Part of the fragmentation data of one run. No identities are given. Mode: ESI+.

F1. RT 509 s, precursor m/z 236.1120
strong (>30%): 221.1192 221.0945 222.1279 195.1045 222.1054 207.0863 220.1168 221.1339
medium (5-30%): 220.1062 193.0995 195.1191 206.1043 208.1160 209.0971 207.1167 181.0995 194.1071 196.1172 207.0761 206.0940 195.0838 165.0691 140.0170 179.0906 177.0896 206.1135 220.1300 179.0780 167.0877 194.0749 181.0844 192.0932 206.0834 208.1070 194.0946 209.1358

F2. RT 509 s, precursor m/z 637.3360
strong (>30%): 325.1770 335.1622
medium (5-30%): 335.1767 326.1797 336.1625
weak (<5%): 323.1818 300.1391 342.2076 239.1509 325.2437 353.2084 336.1870 309.1523 619.3510 105.0687 428.8336 283.1904 597.2623 343.1402 399.1690 494.2720 553.1408 619.1744 520.1813 564.3089 133.0853 257.1151 601.1317 359.2323 464.3110 168.1042 326.1973 340.2215 423.3040 291.1854 354.0900

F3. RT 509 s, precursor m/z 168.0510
strong (>30%): 127.0533 141.0713 153.0707 115.0578 127.0597 152.0618 166.0695
medium (5-30%): 140.0581 139.0555 153.0797 115.0465 166.0584 128.0657 154.0682 154.0793 142.0737 129.0736 77.0385
weak (<5%): 128.0595 140.0692 129.0650 91.0502 142.0642 154.0903 151.0413 151.0614 101.0362 105.0716 164.0492

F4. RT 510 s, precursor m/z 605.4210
strong (>30%): 309.1986 337.1934 215.1089 269.1223 347.1773 311.1614 310.2038
medium (5-30%): 214.0996 269.1086 311.1761 296.2050 462.2964 227.1012 310.1911 310.1466 281.1968 278.1182 214.1112 392.2521 267.1732 546.3487 250.1232 280.2200 105.0400 213.0873 295.1725 335.1710 476.2304 248.1020 589.4578
weak (<5%): 133.0869 283.1858 297.2245 355.1896 487.1945 213.1028

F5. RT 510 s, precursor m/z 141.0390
strong (>30%): 115.0543
medium (5-30%): 116.0573
weak (<5%): 100.0741 114.0510 116.0647 100.0810 89.0387 114.0447 89.0482

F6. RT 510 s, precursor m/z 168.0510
strong (>30%): 127.0553 153.0693 139.0546 115.0531 141.0687 166.0690
medium (5-30%): 152.0601 128.0594 115.0587 140.0602 151.0548 154.0761 101.0457 153.0813 142.0826 154.0827 152.0690 168.0517 101.0399 126.0507 129.0684 165.0707
weak (<5%): 91.0531 66.0401 82.0623 116.0555 138.9985 89.0389 164.9386 165.0614 84.9572 98.9589 126.0875

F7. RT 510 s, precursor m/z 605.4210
strong (>30%): 215.1083 309.1931 269.1145 311.1614 309.2070 337.1909 213.0939 269.1277 214.1006
medium (5-30%): 213.1043 392.2671 310.1989 347.1698 479.2510 296.1967 250.1198 203.1585 335.1625 280.2050 401.2815 510.2540 524.4045 293.2010 566.2826 142.0656 333.1562 254.0993 348.1786 280.2192 430.2269 227.1030 560.3705 338.1878 311.1847 177.1112 524.8364

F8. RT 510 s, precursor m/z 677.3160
strong (>30%): 596.2914 167.1127 241.1289 667.0306 581.3344 595.2393 659.3909 89.0657 659.3554 554.6972 297.1844 242.0852 602.3546 314.1806 347.1814 637.3471 198.1499 296.1820 303.1688 309.1220 335.1775 363.1421 151.0876 250.1155 544.7447 637.0042 434.1270 561.2063 336.2459 495.2560 553.2949 646.8636 81.0723 312.1648 427.0373 440.2596

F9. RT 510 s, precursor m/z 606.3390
strong (>30%): 269.1172 215.1120 311.1662
medium (5-30%): 309.1980 215.1001 213.0921 311.1551 310.2070 348.1774 214.0999 392.2624 337.1820 214.0881 296.1996 311.2079 196.1198
weak (<5%): 598.4309 483.2481 270.1243 195.0916 241.1227 337.1911 211.1117 338.1927 227.1099 299.1826 537.4092 529.3621 576.8314 216.1152 295.1690 470.1622 201.0885 461.3443 270.1148 296.1906

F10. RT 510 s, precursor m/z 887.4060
strong (>30%): 887.4066 599.2655
medium (5-30%): 311.1353 600.2581
weak (<5%): 653.3590 296.1989 603.2963 678.7705 295.1725 604.3022 808.4615 610.8777 621.3058 527.7891 366.2607 742.0818 431.0757 689.3813 855.5706 328.1135 575.1771 775.2650 413.1177 494.2549 587.3106 603.3179 795.4000 207.0654 296.1783 312.1334 595.1702 805.4100 817.5353 296.1675 131.0769 392.2510

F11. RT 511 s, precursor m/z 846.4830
strong (>30%): 846.4856
medium (5-30%): 105.0771 103.0457 235.1132 279.1418 601.3253 103.0406 323.1840 829.4628 281.1561 816.2064 269.1538 383.2312 175.1006 745.3893 843.1815
weak (<5%): 105.0713 181.1105 313.1834 690.7722 147.0640 742.4379 175.1096 451.1366 295.1820 551.3831 644.2078 738.5229 133.0836 211.1458 593.2462 761.9660 828.5782 830.4555 177.1143 764.2995

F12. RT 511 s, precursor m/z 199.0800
strong (>30%): 141.0730 156.0912 128.0659 184.0892 142.0797 128.0582 143.0885 129.0674 165.0712
medium (5-30%): 155.0834 183.0825 169.0655 143.0789 115.0547 156.1021 57.0397 171.0797 185.0704 183.0712 127.0644 154.0774 185.0568 131.0830 181.1028 127.0550 169.0558 159.0800 166.0896 165.0628 156.0653 166.0755 129.0757 172.1138 127.0483 151.0547 181.0685

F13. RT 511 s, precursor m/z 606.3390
strong (>30%): 215.1072 269.1176 311.1641 606.3478 214.1003
medium (5-30%): 309.1956 213.0956 312.1683 227.1039 310.1991 338.2007 269.1320 337.1933 270.1248 298.1902 213.0848 402.1983 211.1399 211.1089 392.2658 330.1671 556.7271 141.0669 310.2096 338.1830 253.1673 296.1877 312.0704 392.2535 309.2097 548.3140 60.0474 243.1207 544.2328 348.1696 251.1535

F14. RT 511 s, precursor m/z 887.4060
strong (>30%): 887.4026 599.2632
medium (5-30%): 311.1259
weak (<5%): 884.5303 880.4241 600.2646 577.3209 572.2274 600.2984 256.1297 603.2320 474.7113 215.0984 844.5062 163.1291 405.3087 311.1627 861.9810 338.1093 453.0619 739.4188 860.9803 601.2589 828.1770 577.2877 288.2709 413.2006 605.4341 841.4090 871.4949 530.2996 566.1718 602.2997 746.8888 822.9713

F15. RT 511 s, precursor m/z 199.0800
strong (>30%): 184.0914 141.0676 156.0927 128.0612 141.0749 169.0672 128.0702 143.0844 183.0843 129.0717 165.0720 156.0844
medium (5-30%): 154.0761 155.0877 142.0781 155.0798 166.0749 115.0565 130.0753 185.0618 171.1178 156.1027 79.0645 171.0764 153.0692 131.0851 158.0654 127.0642 116.9810 129.0611 115.9633 117.0817 117.9694 170.0673 115.0471 92.0628

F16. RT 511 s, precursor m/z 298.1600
strong (>30%): 270.1930 228.1084 213.1280 210.1399 211.1115 266.1800 229.1230 281.0530 230.1175
medium (5-30%): 214.0932 227.1051 199.1133 195.1173 199.1042 157.1015 212.1200 197.0956 280.1754 269.1938 213.0905 197.1339 169.0981 201.1519 167.0877 252.1957 170.1087 200.1194 239.1457 200.1104 192.1055 242.1146 265.0189 182.1086 202.0934 195.1256 239.1265

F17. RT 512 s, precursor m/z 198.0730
strong (>30%): 183.0819
medium (5-30%): 155.0885 141.0700 154.0794 153.0714 115.0559 184.0860 182.0763 168.0570 169.0691 128.0614 156.0963 156.0889 129.0714 165.0702 143.0841
weak (<5%): 127.0531 143.1121 129.0648 181.1030 130.0757 128.0709 131.0892 179.0925 169.1047 171.1264 142.0795 183.1062 167.0986 116.0638 182.1127 170.0763 156.1059 166.0825 91.0522 152.0640

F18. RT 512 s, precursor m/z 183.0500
strong (>30%): 153.0705 127.0540 155.0887 128.0620 152.0618 154.0759
medium (5-30%): 168.0574 115.0527 141.0704 115.0596 129.0689 140.0696 100.9590 139.0586 167.0868 169.0733 129.0775 130.0756 56.9418
weak (<5%): 142.0780 77.0434 181.0664 169.0648 101.9636 165.0814 166.0806 102.0465 124.0530 96.0075 144.0648 157.1502 151.0616 156.1006 97.9662 169.1139 77.0363

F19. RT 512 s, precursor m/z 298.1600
strong (>30%): 281.0551 270.1992 229.1176 270.1868 213.1198 213.1302 195.1238 230.1295 183.1189 215.1056 266.1797 225.1311 228.1023 280.1775 211.1122 283.0568 167.0941 248.9977 196.1201 237.1660 271.1888 199.1292 252.1844 210.1407 172.1169 184.0504 225.0961 202.0943 211.1224 157.1041 265.0240 221.1277 213.1419
medium (5-30%): 145.0777 144.0863 229.0874

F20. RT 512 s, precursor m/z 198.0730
strong (>30%): 183.0819 141.0701
medium (5-30%): 128.0619 156.0948 155.0844 153.0695 169.0642 184.0900 127.0533 129.0695 142.0797 154.0737 115.0605 182.0796 165.0674 182.0708 152.0611 167.0939 154.0881 155.0946
weak (<5%): 116.0659 115.0482 143.0898 181.1024 180.0939 168.0548 143.0831 166.0808 179.0805 184.0792 155.0726 170.0938 105.0692 153.0799 179.0966 117.0713

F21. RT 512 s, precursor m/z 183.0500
strong (>30%): 153.0707 115.0534 152.0600 141.0688 155.0865 168.0600 128.0678 154.0801
medium (5-30%): 100.9586 97.9704 129.0712 139.0529 128.0602 152.0696 168.0780 151.0511 140.0672 128.0538 169.0606 167.0845 141.0776 127.0522 140.0613 101.9800 138.0513 181.0722 127.0582 56.9393 59.9313 156.0867
weak (<5%): 130.0724 115.0973 151.0680 129.0656 167.0653 181.0640

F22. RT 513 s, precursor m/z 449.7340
strong (>30%): 105.0705
medium (5-30%): 449.7328 144.0765
weak (<5%): 106.0759 121.0655 131.0854 375.2033 133.0852 226.1183 225.1251 89.0704 131.0963 103.0583 248.1348 129.0778 89.0554 181.1062 428.2274 79.0532 89.0611 265.2045 233.0674 365.1818

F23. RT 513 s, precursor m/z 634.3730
strong (>30%): 322.2181
medium (5-30%): 323.2213 207.0620 99.0497 321.1388 337.0893 491.7512 580.1602 522.2355
weak (<5%): 283.1779 471.2462 547.5582 562.9155 560.7666 518.3792 341.2126 324.2266 279.1747 416.6685 365.2090 606.3109 267.1469 497.1978 527.2664 103.0738 197.1234 392.4220 336.0827 343.0126 367.1621 107.0913 181.0799 521.7881 570.3971 321.1819 335.1682

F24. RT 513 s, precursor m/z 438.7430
strong (>30%): 105.0735 105.0671 121.0654
medium (5-30%): 106.0818 165.0768 225.1279 89.0612 280.1586 106.0745 309.1704 91.0515 87.0464 394.2116 149.1023 336.1403 133.0915 102.0633 131.0895 399.1482 353.0389 367.2000 267.1677 363.2817 81.0739 353.0515 109.1049 257.2430 279.1799 398.1969 107.0883 273.1016 100.1088 149.0390 210.1119 209.1134 351.2030

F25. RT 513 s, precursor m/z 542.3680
strong (>30%): 101.0608
weak (<5%): 217.1440 395.2305 319.1804 159.1042 239.1222 117.0893 419.7828 151.1009 171.1011 253.0890 179.0730 296.1735 165.1164 311.1297 242.9984 386.2410 125.0620 501.3282 344.0909 498.1382 89.0627 177.1153 249.0946 319.1692 417.2911 501.1811 507.2576 331.1778 422.2465 461.0535 229.0470 229.1028 297.1530 441.7951 535.2851

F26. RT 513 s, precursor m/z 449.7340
strong (>30%): 105.0695
medium (5-30%): 449.7315 105.0784 226.1187 103.0549 106.0715 133.0867
weak (<5%): 89.0598 106.0806 225.1297 204.1034 265.1617 143.0903 121.0649 256.1362 419.2191 393.2089 432.2814 369.1609 183.1171 131.0927 77.0408

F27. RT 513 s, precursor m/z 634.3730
strong (>30%): 322.2179 593.2751
medium (5-30%): 323.2232 307.1758 531.1236 442.1163 469.3577 609.4000 616.3193 543.0869 594.3596 594.2562 622.9608 268.2094 325.1232 593.2984 499.3117 367.2047 614.1085 271.9823 312.2027 545.2578 193.1232 430.2814 449.1954 593.2512 365.8241 433.2288 622.8060 190.0594 243.2047 479.1995 130.0402 311.1297 472.1282 553.7426

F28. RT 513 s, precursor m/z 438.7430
strong (>30%): 105.0706
medium (5-30%): 89.0609 121.0634 109.1016 175.1167 133.0879 147.0883 357.1567 176.0832 353.1953 219.1720 352.1077 357.1014 89.0563 124.0810 181.1027 283.1182 209.1482 286.1033 411.1572 412.2364 241.0823 261.1774 381.1660 77.0405 149.1344 225.1205 285.2489 362.2752 310.7021 421.1949 193.0866 268.1174 287.0686 311.1341 106.0766

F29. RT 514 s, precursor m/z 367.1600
strong (>30%): 285.1659
medium (5-30%): 239.1482 286.1664 238.1541 284.1531 335.1690 240.1637 239.1599 227.0746 327.1945 339.2861 151.0753 237.0899 265.1177
weak (<5%): 203.0478 284.1645 317.1425 336.1728 326.1791 169.1062 244.2147 147.1223 269.0733 276.1685 216.0715 286.1516 322.1816 139.1112 212.1118 65.0431 235.1508 285.2543 327.2467 121.1015 322.1966 349.2644

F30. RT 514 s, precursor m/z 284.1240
strong (>30%): 213.1582 239.1507 267.1737 149.1042 226.1372 254.1974 157.1063 189.0943 171.0770 229.1652 197.0976 192.0988 147.1146 268.0055 173.1362 207.1145 225.1306
medium (5-30%): 211.1470 240.0884 156.0947 190.0934 234.1363 95.0854 171.1026 182.1167 119.0852 174.1431 243.1760 249.1601 225.0801 234.1509 123.1255 197.1310 203.1148 228.1058 214.1609

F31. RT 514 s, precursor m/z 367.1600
strong (>30%): 285.1615 239.1518
medium (5-30%): 284.1558 238.1517 84.9606 337.1756 286.1725 286.1623 200.2050 337.1897 296.1839 326.1712 86.0999 196.0953 327.2003 211.1112 268.0647 238.1624 268.2325 286.1479 336.1689
weak (<5%): 237.1379 211.1326 65.0414 286.1846 226.8797 239.2594 182.1871 203.1094 226.8680 294.1198 150.0533 226.1354 169.1104 212.1947 307.1469

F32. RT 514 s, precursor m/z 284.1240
strong (>30%): 267.1828 143.0834 197.0976 199.1377 157.1037 267.1677 195.1174 201.0888
medium (5-30%): 109.1037 85.0735 212.1384 239.1355 133.0993 228.1102 119.0866 187.1076 142.0772 221.1292 145.1017 173.1275 266.1679 255.1983 103.0564 191.0848 237.1358 244.2227 197.1092 199.1178 207.1141 244.1695 179.0932 249.1825 82.9989 183.1125 185.1188 226.1700

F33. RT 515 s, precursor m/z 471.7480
strong (>30%): 105.0703
medium (5-30%): 226.1257 131.0887 106.0739 471.7531 133.0884 226.1143 248.1301 204.1010 269.1573
weak (<5%): 391.1400 391.1575 437.2666 225.1339 204.1122 89.0630 103.0549 375.1922 449.2173 239.0547 121.0623 390.1575 400.1648 166.0826 261.1535 331.1759

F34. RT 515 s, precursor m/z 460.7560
strong (>30%): 105.0693 105.0761 373.1710 338.1133
medium (5-30%): 121.0687 443.3665 147.0794 121.0614 133.0877 443.3502 106.0737 379.1454 337.1136 190.1106 149.0952 130.0544 77.0383 119.0829 423.3538 251.1091 289.1524 89.0569 103.0596 189.0857 121.1033 444.3494 336.1915 374.1718 421.2196 421.3811 295.1160 406.1725 420.1938 126.0735 375.1742 269.1534

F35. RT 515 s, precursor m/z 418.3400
strong (>30%): 219.1751
medium (5-30%): 263.1324 277.1445 203.1118 231.1107 249.1491 203.1226 203.1012 278.1617
weak (<5%): 238.1515 199.1177 220.1783 373.1672 359.1909 377.1769 337.1207 157.0541 235.1367 191.0311 192.0515 342.2243 204.1067 175.1147 319.7837 284.0911 206.1268 231.1414 247.1489 281.1825 400.1990 149.0943 265.1684 165.0859 264.1475 157.0997 190.0184

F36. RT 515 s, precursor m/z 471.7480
strong (>30%): 105.0710
medium (5-30%): 471.7482 226.1183 225.1284 204.1107 121.0677
weak (<5%): 248.1337 133.0860 106.0755 131.0885 270.1520 89.0636 144.0751 197.0942 265.1805 204.0984 169.0986 191.1129 292.1587 417.8550 325.1479

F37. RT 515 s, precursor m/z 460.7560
strong (>30%): 105.0713 121.0658 337.1117
medium (5-30%): 338.1192 374.1721 165.0955 175.1198 133.0899 380.0380 225.1351 443.3545 417.3039 373.1631 215.1578 219.1317 269.1920 337.1381 343.1339 89.0678 102.0676 444.2587 443.2706 87.0435 79.0562 444.3649 421.1723 225.1204 87.0479 416.2342 217.0608 339.1251 338.1349 373.1821 211.1311 259.1403 330.2430

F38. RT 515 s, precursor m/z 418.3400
strong (>30%): 203.1081 263.1288 277.1457 219.1739
medium (5-30%): 231.1066 204.1095 373.1678 264.1317 175.1228 176.1256 175.1093 219.1861 207.1423 249.1535 147.1172 335.8633 204.1231 235.1273 235.1364 193.1028 304.2233 341.2142 119.0875 250.1449 317.2273 251.1529 309.1758 295.2216 190.0895 401.2472 189.0956 213.1053 222.1205 333.2057
weak (<5%): 225.0041 221.1239

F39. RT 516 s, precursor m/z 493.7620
strong (>30%): 105.0707
medium (5-30%): 493.7585 226.1180 133.0874 144.0760 225.1288 106.0715 248.1275 248.1386 89.0586 177.1188
weak (<5%): 131.0848 121.0695 147.0815 204.1034 166.0953 103.0590 177.1099 226.1286 469.2462 122.0661 121.0625 103.0513

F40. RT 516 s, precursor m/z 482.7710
strong (>30%): 105.0714
medium (5-30%): 133.0886 121.0656 93.0730 269.1486 165.0896 103.0574 225.1284 447.7760 89.0601 124.0804 89.0669 80.0547 122.0642
weak (<5%): 102.0689 106.0720 284.9381 211.1270 279.1690 197.1014 419.2635 335.1958 111.0719 134.0901 121.0577 209.1261 237.1293 437.1538 133.0745 266.0894 403.2812 87.0503 91.0553 323.1192 94.0739 147.0868

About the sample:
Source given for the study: cover crops
Study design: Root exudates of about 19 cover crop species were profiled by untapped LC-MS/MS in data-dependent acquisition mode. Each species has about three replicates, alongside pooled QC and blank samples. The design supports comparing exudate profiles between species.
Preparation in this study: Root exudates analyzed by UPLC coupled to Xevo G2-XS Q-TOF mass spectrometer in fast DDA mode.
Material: root exudate
Study: CoverCrop RootExudates LCMS/MS DDA
MassIVE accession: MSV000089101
